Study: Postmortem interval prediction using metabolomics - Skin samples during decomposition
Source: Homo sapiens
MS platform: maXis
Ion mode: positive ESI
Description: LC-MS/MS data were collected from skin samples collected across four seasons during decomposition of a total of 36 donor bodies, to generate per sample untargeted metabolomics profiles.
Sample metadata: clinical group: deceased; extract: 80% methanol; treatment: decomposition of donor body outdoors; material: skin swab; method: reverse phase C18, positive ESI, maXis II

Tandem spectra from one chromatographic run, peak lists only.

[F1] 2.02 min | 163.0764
105.0111 [2303]
105.0320 [3645]
134.0664 [1545]
163.0726 [10000]

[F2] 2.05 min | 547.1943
233.0798 [1432]
337.1025 [10000]
338.0733 [567]
338.1080 [2678]
365.1295 [430]

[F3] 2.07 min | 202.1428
93.0676 [2230]
99.0391 [1824]
123.0727 [1554]
138.1037 [1926]
143.0690 [2263]
143.1021 [1621]
150.1351 [2365]
151.1099 [1115]
156.1200 [2837]
156.1397 [2703]
162.0529 [2129]
166.1257 [2095]
167.0629 [2399]
168.0686 [1621]
168.1034 [1317]
184.1227 [2263]
184.9475 [372]
185.0829 [1182]
185.1240 [2500]
186.0932 [1487]
191.0010 [845]
195.0436 [1385]
202.1404 [10000]

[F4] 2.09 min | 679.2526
337.1016 [5972]
338.1046 [1222]
365.1340 [10000]
366.1370 [2578]
367.1375 [710]

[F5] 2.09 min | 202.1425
95.0849 [2358]
112.1150 [2256]
126.1270 [4973]
143.0681 [3845]
143.1372 [3384]
147.0727 [3589]
149.0960 [1897]
155.0954 [3435]
156.1123 [2820]
156.1379 [1897]
159.9467 [4255]
165.0857 [6411]
183.0851 [5693]
183.1050 [2717]
184.1202 [2256]
186.1548 [2102]
202.1404 [10000]

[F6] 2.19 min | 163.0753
105.0305 [10000]
155.1090 [2302]

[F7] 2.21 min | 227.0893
95.0455 [743]
99.0447 [942]
109.0933 [650]
111.0784 [782]
125.0558 [743]
149.0547 [239]
149.0777 [1035]
157.0840 [530]
163.0215 [1101]
163.1150 [769]
167.0701 [690]
170.0598 [637]
171.0663 [915]
177.0602 [199]
178.9937 [597]
193.0950 [756]
209.0651 [438]
209.0839 [504]
209.1008 [424]
209.1538 [729]
210.1470 [504]
211.0899 [623]
211.1336 [331]
221.0834 [756]
227.0884 [10000]

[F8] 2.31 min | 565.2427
123.0766 [478]
160.9591 [438]
165.0420 [405]
169.0466 [458]
225.1274 [445]
242.0164 [464]
251.1251 [10000]
252.1244 [1593]
253.1163 [604]
337.0972 [2316]
339.1126 [425]
357.0009 [431]
365.1367 [1248]

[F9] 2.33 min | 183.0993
119.0887 [526]
137.1272 [598]
149.0121 [978]
159.9363 [817]
159.9629 [1226]
160.9662 [715]
164.0592 [847]
165.0748 [584]
165.0967 [2905]
183.0975 [10000]

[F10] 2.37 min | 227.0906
93.0721 [145]
123.0430 [512]
123.0818 [210]
127.1142 [250]
140.0566 [435]
149.0445 [278]
153.0601 [186]
155.0686 [1113]
167.0646 [335]
172.9907 [242]
173.0823 [690]
181.0496 [3096]
181.0821 [327]
182.0530 [145]
182.1010 [331]
186.9604 [206]
191.0513 [202]
193.1292 [206]
209.0781 [1467]
209.1180 [153]
209.1450 [161]
211.0980 [448]
211.1364 [149]
213.1090 [157]
217.0099 [141]
227.0879 [10000]

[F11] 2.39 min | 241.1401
99.0484 [1873]
101.0649 [1270]
123.0815 [3174]
125.0979 [2222]
139.0761 [1523]
141.1146 [1555]
149.0938 [1523]
156.9994 [1873]
159.0702 [1523]
161.1138 [1270]
163.0677 [2126]
163.0902 [1523]
164.0764 [2571]
169.0554 [2222]
175.1173 [1777]
178.9787 [1111]
181.0760 [1206]
183.0897 [1079]
185.0451 [2190]
193.1082 [2190]
198.1393 [1650]
205.0569 [1619]
207.1337 [1714]
209.0261 [1746]
217.0276 [1650]
223.0917 [1365]
223.1250 [2190]
224.1390 [1238]
225.0686 [1650]
225.1149 [2412]
241.1404 [10000]

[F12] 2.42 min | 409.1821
109.0621 [343]
149.0641 [575]
163.0737 [515]
174.1151 [455]
193.0816 [506]
197.0675 [378]
206.1438 [515]
207.0531 [343]
209.0786 [1185]
211.1147 [283]
215.0372 [309]
216.0688 [326]
221.0868 [446]
227.0886 [429]
233.0767 [464]
237.1079 [558]
239.0521 [360]
239.0947 [438]
239.1290 [661]
240.0950 [506]
249.0860 [472]
250.0146 [738]
265.0686 [369]
273.1199 [395]
276.0993 [532]
288.1247 [369]
290.1385 [489]
296.1186 [429]
301.0967 [438]
316.0402 [489]
319.1074 [343]
365.1645 [395]
407.1062 [558]
407.1586 [2463]
407.1939 [3630]
409.1826 [10000]

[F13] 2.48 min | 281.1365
95.0439 [579]
125.0967 [647]
130.0440 [493]
147.1166 [409]
152.1239 [136]
155.0760 [196]
164.0312 [460]
167.1413 [545]
170.1189 [519]
177.1103 [545]
185.0860 [349]
202.0896 [647]
217.1307 [374]
221.0339 [493]
227.0633 [451]
229.1219 [272]
235.0533 [357]
235.1023 [102]
235.1250 [528]
237.0138 [298]
237.1102 [673]
241.0322 [247]
245.1104 [298]
261.1662 [366]
263.0391 [545]
263.1353 [519]
264.1818 [332]
265.0746 [502]
265.1351 [1251]
267.0547 [630]
279.1025 [1098]
279.1611 [468]
281.1350 [10000]

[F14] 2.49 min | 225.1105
99.0490 [5081]
105.0353 [3114]
121.0978 [3441]
137.1302 [4426]
139.0801 [8441]
148.1162 [4673]
151.1158 [4588]
155.0701 [2623]
161.0989 [7375]
165.1263 [2950]
167.0989 [3197]
168.0580 [3360]
179.0316 [3934]
179.0652 [5162]
179.1140 [4673]
181.0428 [1803]
184.0081 [3934]
189.0150 [4342]
189.0927 [5654]
191.0964 [3278]
207.0085 [3607]
207.0941 [10000]
207.1212 [2050]
207.1444 [7868]
209.1393 [4507]
209.1634 [5408]
212.9895 [2213]

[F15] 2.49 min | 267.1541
111.0659 [2796]
147.1105 [3052]
151.0789 [3474]
153.1352 [5086]
164.0351 [1695]
167.0696 [2796]
169.1153 [2034]
173.0247 [3899]
179.0867 [2076]
187.0739 [2161]
187.0935 [1991]
194.0913 [1907]
205.1234 [2076]
208.0862 [1483]
213.0186 [2076]
215.0943 [1652]
223.0291 [3052]
231.0523 [3221]
231.1121 [2076]
231.1323 [1865]
233.1060 [2923]
233.1852 [2076]
248.2209 [1737]
249.0841 [2753]
249.1166 [10000]
249.1494 [2753]
250.0886 [3221]
250.1453 [1611]
251.0897 [2076]
251.1161 [2670]
251.1703 [1737]
252.0870 [1356]
256.0605 [1398]
257.0253 [1356]
265.1401 [2500]
265.2556 [3009]

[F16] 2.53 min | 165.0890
93.0657 [7971]
105.0152 [7971]
105.0318 [5469]
106.0360 [8595]
109.0709 [10000]

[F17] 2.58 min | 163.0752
94.0615 [1295]
105.0345 [936]
133.0890 [1334]
157.9915 [897]
163.0787 [10000]

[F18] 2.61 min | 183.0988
95.0495 [2638]
95.0841 [1534]
100.8837 [389]
123.0154 [389]
123.0385 [2903]
123.0828 [839]
124.0492 [818]
125.0665 [818]
137.1039 [1104]
140.0371 [1023]
151.0776 [1717]
154.9098 [716]
154.9896 [1166]
155.0378 [2678]
155.0721 [7420]
156.0637 [777]
159.9647 [1472]
165.0977 [2700]
167.1131 [1452]
170.0561 [1043]
183.0950 [10000]

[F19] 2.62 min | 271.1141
103.0359 [812]
105.0370 [920]
125.0684 [956]
127.0770 [1065]
137.0960 [1047]
140.1559 [956]
149.0598 [740]
151.0796 [993]
167.0826 [722]
168.1034 [939]
181.0338 [939]
183.0459 [794]
193.1144 [1823]
194.1153 [650]
194.1587 [1083]
197.0446 [1263]
201.0974 [668]
207.1408 [668]
211.0098 [830]
211.2107 [794]
213.0289 [1029]
217.1223 [1101]
227.0309 [704]
235.1242 [1246]
247.0254 [10000]
249.0227 [1155]
249.0590 [1227]
251.0531 [956]
251.1241 [993]
253.1684 [1335]
255.0305 [650]
258.0013 [650]
262.7337 [650]
265.0438 [1119]
269.1350 [1209]
271.1120 [8447]

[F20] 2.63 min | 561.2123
195.0300 [482]
213.0434 [881]
231.0557 [1920]
249.0646 [2644]
250.0660 [439]
337.1001 [667]
387.0480 [451]
387.1309 [10000]
388.1332 [991]
389.1266 [673]
405.1428 [687]

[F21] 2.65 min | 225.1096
99.0339 [679]
105.0193 [532]
109.0774 [576]
121.0274 [2319]
125.0904 [1329]
129.0661 [916]
135.0451 [886]
147.1171 [886]
155.0935 [414]
165.0345 [1108]
165.0595 [2112]
165.0983 [872]
166.0956 [739]
167.1027 [753]
169.0579 [458]
171.1171 [1049]
173.0820 [532]
181.0955 [724]
199.0526 [325]
207.1101 [1211]
209.1137 [694]
209.1497 [1241]
220.0694 [473]
225.1089 [10000]

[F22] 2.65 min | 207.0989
95.0835 [1192]
107.0860 [1192]
120.0673 [1230]
121.0907 [807]
123.0801 [692]
127.0755 [2212]
131.0024 [904]
143.1070 [750]
166.9185 [442]
190.0866 [961]
205.0176 [712]
207.0985 [10000]

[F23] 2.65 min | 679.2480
337.1018 [5249]
338.1075 [1512]
365.1359 [10000]
366.0804 [522]
366.1368 [2559]
367.1393 [596]

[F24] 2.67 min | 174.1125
90.9815 [1965]
121.0303 [1368]
121.1059 [2246]
132.0089 [1123]
150.0040 [2666]
155.1385 [2632]
157.0750 [2246]
174.1096 [10000]

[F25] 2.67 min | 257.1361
97.0212 [1481]
97.0914 [1428]
111.0828 [1324]
117.0543 [1273]
135.1151 [1065]
143.1034 [1273]
150.0604 [1559]
163.0693 [1350]
164.0765 [831]
165.0890 [1324]
167.0385 [1350]
174.1128 [1377]
179.1089 [2181]
179.1397 [1065]
184.1113 [1195]
196.1615 [1091]
197.0658 [961]
198.1864 [1844]
200.0561 [1350]
218.0701 [1195]
219.1945 [1091]
223.0835 [1741]
233.0519 [2856]
239.1295 [4155]
239.1554 [1091]
240.1943 [779]
247.0748 [909]
249.0616 [1377]
251.0558 [675]
252.9864 [1247]
257.1376 [10000]

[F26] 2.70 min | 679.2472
337.1046 [4360]
338.1057 [1100]
365.1342 [10000]
366.1406 [1515]

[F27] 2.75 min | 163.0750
98.1015 [1077]
105.0162 [881]
105.0351 [1011]
106.0380 [946]
163.0722 [10000]

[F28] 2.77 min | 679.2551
337.1043 [4949]
338.1032 [978]
365.1349 [10000]
366.1371 [2229]

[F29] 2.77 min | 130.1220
113.0631 [1763]
124.9754 [1387]
130.1197 [10000]

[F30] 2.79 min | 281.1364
93.0719 [616]
95.0879 [1038]
101.0570 [812]
105.0225 [1203]
108.0452 [797]
111.0106 [752]
122.9360 [963]
123.0514 [1098]
127.1507 [947]
130.0561 [977]
155.1029 [707]
163.0748 [752]
169.1858 [797]
177.1088 [722]
181.1606 [677]
183.1066 [1895]
185.0732 [812]
197.0539 [632]
217.0354 [677]
217.0730 [1038]
223.0408 [767]
223.0843 [616]
235.1358 [1068]
245.1099 [782]
245.2218 [1594]
247.2462 [692]
259.0804 [632]
262.1241 [1248]
263.1207 [963]
263.1723 [632]
265.0471 [632]
265.0913 [812]
265.1410 [3999]
265.2549 [827]
279.1238 [752]
281.1327 [10000]

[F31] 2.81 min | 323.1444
125.0819 [376]
126.0869 [184]
140.0527 [361]
170.0345 [177]
176.0762 [309]
178.0148 [457]
179.0723 [376]
181.0410 [368]
195.0618 [412]
195.1036 [273]
197.1166 [324]
199.0655 [346]
209.1089 [287]
221.1237 [353]
224.1037 [368]
227.1112 [353]
235.0641 [376]
244.1295 [280]
253.0743 [383]
253.1343 [427]
262.1095 [435]
269.0417 [537]
275.1624 [258]
276.1705 [353]
278.1914 [302]
283.2694 [530]
292.1171 [368]
301.0926 [228]
305.1176 [773]
305.1473 [464]
321.1091 [1311]
321.1302 [1399]
321.1713 [309]
323.1435 [10000]

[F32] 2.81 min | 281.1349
99.0263 [1812]
99.0414 [1389]
105.0350 [1191]
108.0490 [620]
111.0497 [1663]
123.0434 [968]
127.1142 [1067]
147.0143 [918]
149.0882 [1042]
161.0964 [645]
167.1355 [2035]
175.1000 [1191]
175.1495 [1489]
179.1456 [1663]
183.0694 [943]
187.0649 [992]
191.1520 [1464]
196.0997 [1713]
207.1005 [1290]
215.0153 [1141]
217.0081 [1514]
221.1669 [968]
223.0711 [992]
226.0889 [1017]
234.1086 [1216]
246.2249 [620]
247.0809 [571]
247.1317 [2754]
257.1487 [1191]
263.2329 [943]
265.0819 [968]
265.1409 [1862]
265.2547 [1415]
279.1208 [1713]
279.1516 [1638]
281.1367 [10000]

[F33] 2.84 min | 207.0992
119.0456 [1613]
123.0458 [1516]
131.0871 [1968]
163.0712 [1420]
165.0185 [1226]
172.1256 [871]
178.9886 [1807]
179.1089 [1613]
189.1276 [2969]
203.0228 [1064]
207.0965 [10000]

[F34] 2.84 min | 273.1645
89.0490 [542]
89.0655 [532]
99.0526 [644]
105.0300 [429]
105.0551 [644]
107.0563 [777]
130.1194 [511]
133.0863 [961]
156.0739 [573]
159.1162 [573]
175.0093 [388]
175.1497 [184]
176.1009 [501]
188.1174 [542]
193.0520 [470]
195.0146 [562]
209.1314 [532]
214.1706 [603]
214.9830 [532]
231.0670 [440]
235.2009 [399]
236.0202 [501]
239.1293 [716]
240.1449 [746]
254.0742 [552]
254.1135 [470]
255.0956 [511]
256.0794 [378]
257.1423 [317]
273.1651 [10000]

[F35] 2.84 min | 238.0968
81.0244 [1812]
105.0313 [4250]
105.0676 [2021]
106.0354 [1638]
125.1263 [1638]
153.0930 [2125]
163.0239 [1359]
163.0529 [1812]
163.0767 [10000]
164.0698 [1533]
167.0394 [2405]
177.0929 [1185]
178.0551 [1533]
179.0707 [1951]
179.1019 [1011]
195.1088 [1986]
201.1068 [801]
203.1570 [1672]
215.0280 [1638]
219.0809 [1847]
219.1030 [2961]
220.1447 [1742]

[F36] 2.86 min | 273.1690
97.0695 [385]
107.0846 [322]
121.1023 [434]
128.0797 [245]
133.0985 [413]
141.0573 [560]
141.9621 [413]
150.0730 [645]
184.1096 [273]
186.1162 [301]
195.0967 [350]
196.9827 [385]
205.1254 [357]
213.1105 [574]
214.0226 [350]
221.1216 [455]
226.1152 [238]
226.1534 [343]
227.2808 [140]
235.1221 [315]
237.1541 [357]
243.0540 [315]
253.1277 [350]
253.1537 [245]
255.1439 [371]
257.1236 [175]
257.1372 [245]
257.1649 [350]
259.0843 [259]
263.0625 [406]
267.0825 [343]
273.1659 [10000]

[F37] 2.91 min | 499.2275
181.0490 [3284]
199.0622 [441]
337.1055 [10000]
338.1072 [2021]
343.0987 [596]

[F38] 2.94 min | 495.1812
129.0471 [780]
151.0784 [1467]
163.0622 [750]
163.0784 [795]
181.0464 [5596]
199.0582 [811]
209.0676 [1009]
219.0919 [1727]
227.1330 [1238]
228.1057 [1009]
228.1671 [1223]
233.0919 [795]
235.1069 [811]
242.1353 [948]
266.1269 [1116]
267.1568 [10000]
268.1272 [1238]
268.1597 [1896]
269.0754 [795]
290.1030 [780]
306.1323 [1040]
309.1187 [963]
318.1058 [1040]
333.2113 [948]
335.1397 [765]
337.0432 [780]
337.1062 [5918]
343.1115 [2339]
347.0632 [795]
387.1535 [872]
399.1656 [902]
409.0709 [948]
433.1531 [1315]
434.1788 [872]
493.2171 [1422]
495.1839 [3701]

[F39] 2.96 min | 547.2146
130.0860 [468]
133.9727 [460]
137.0615 [590]
149.0240 [573]
167.0668 [512]
209.1256 [694]
227.0540 [824]
233.0803 [2073]
239.0755 [564]
245.0448 [468]
267.1629 [2185]
268.1574 [694]
283.1218 [737]
285.0735 [468]
285.1352 [3633]
286.1122 [1847]
301.1389 [538]
305.1284 [616]
306.0906 [538]
307.1170 [876]
307.1488 [546]
309.1668 [590]
319.0982 [1188]
321.9358 [685]
326.1867 [477]
328.1174 [494]
337.0652 [1536]
337.1022 [10000]
338.1002 [2428]
401.0214 [841]
401.1583 [824]
437.1869 [460]
544.7040 [590]
545.2296 [1327]
545.2603 [1353]
545.2978 [546]

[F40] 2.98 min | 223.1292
97.0685 [457]
105.0324 [680]
108.0777 [602]
121.0610 [413]
121.1004 [591]
122.8876 [223]
135.0699 [357]
141.0838 [379]
153.0898 [546]
163.1342 [446]
192.0287 [290]
195.1217 [334]
201.0442 [658]
205.0527 [490]
205.0770 [703]
207.0870 [847]
208.0473 [524]
223.1302 [10000]
